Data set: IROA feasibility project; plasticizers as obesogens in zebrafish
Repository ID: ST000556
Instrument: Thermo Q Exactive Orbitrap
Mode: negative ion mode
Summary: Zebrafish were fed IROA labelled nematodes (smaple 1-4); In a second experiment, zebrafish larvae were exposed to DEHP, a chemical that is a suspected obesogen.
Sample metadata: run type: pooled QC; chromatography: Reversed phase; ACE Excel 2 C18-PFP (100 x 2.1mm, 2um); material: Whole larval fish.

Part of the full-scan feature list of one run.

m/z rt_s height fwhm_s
117.019 400 1.5e4 14
154.974 400 1.1e4 2
188.093 400 1.1e4 2
226.047 400 1.4e4 8
101.035 400 1.0e4 3
178.977 400 1.9e4 78
155.991 401 3.1e4 77
230.114 401 2.7e4 2
88.965 401 4.9e4 7
222.096 401 1.1e4 2
183.041 401 2.1e4 25
115.051 401 1.1e4 11
88.966 402 4.6e4 2
153.030 402 4.0e4 72
88.899 402 3.8e4 2
259.876 402 1.5e4 2
124.015 402 1.2e4 3
157.025 402 5.7e4 81
145.025 402 2.2e4 59
200.068 403 1.0e4 1
264.091 403 3.6e4 2
90.980 403 1.1e4 7
214.047 403 1.0e4 2
94.004 403 1.0e4 3
144.030 404 4.1e4 73
162.031 404 1.1e4 3
147.041 405 1.0e4 6
112.989 406 2.0e4 7
92.007 406 6.2e4 10
89.075 406 4.4e4 1
161.046 406 1.4e4 2
127.996 406 1.1e4 3
86.024 407 4.6e4 94
196.941 407 1.3e4 2
88.901 407 2.3e4 1
85.012 407 1.2e4 36
334.921 407 1.0e4 2
126.019 407 3.7e4 70
196.036 407 1.1e4 3
210.052 408 1.8e4 33
89.075 408 2.9e4 4
88.899 409 2.6e4 6
101.035 409 1.5e4 17
185.057 409 1.4e4 39
92.007 409 6.1e4 3
88.965 409 4.2e4 7
88.901 410 2.0e4 3
232.915 411 1.6e4 16
217.962 411 1.4e4 12
92.025 411 9.4e4 2
88.983 411 5.8e4 2
131.046 411 1.6e4 38
173.020 411 1.1e4 1
259.876 412 1.5e4 9
92.025 412 9.1e4 2
198.894 412 1.4e4 3
97.040 412 4.7e4 40
127.015 412 4.3e4 95
95.025 412 4.0e4 17
74.024 412 2.0e4 73
135.020 412 1.8e4 41
117.020 412 1.5e4 11
129.030 412 5.7e4 72
143.046 412 3.8e4 76
196.036 412 1.2e4 6
154.026 412 1.1e4 8
253.058 412 1.1e4 4
100.040 413 2.7e4 34
114.990 413 1.9e4 50
304.994 413 1.8e4 2
82.971 413 1.8e4 16
129.056 413 1.0e4 3
152.986 413 1.0e4 2
94.980 413 1.5e4 6
165.023 413 8.4e4 2
103.014 413 5.4e4 86
80.974 413 3.4e4 140
230.114 413 2.7e4 2
261.005 413 2.5e4 2
308.915 413 1.1e4 6
123.020 414 7.3e4 79
112.999 414 4.9e4 107
112.989 414 2.6e4 11
373.059 414 1.3e4 3
239.041 414 1.3e4 3
209.068 414 1.1e4 2
222.096 414 1.1e4 2
440.888 414 1.1e4 4
99.019 414 8.8e4 57
89.075 414 4.1e4 2
88.901 414 2.0e4 3
173.056 414 1.3e4 14
186.052 414 1.3e4 16
91.094 414 1.1e4 2
110.025 414 3.1e4 74
92.025 414 9.3e4 3
268.953 416 1.1e4 1
92.007 416 6.2e4 6
101.024 416 1.1e4 3
208.917 417 1.2e4 6
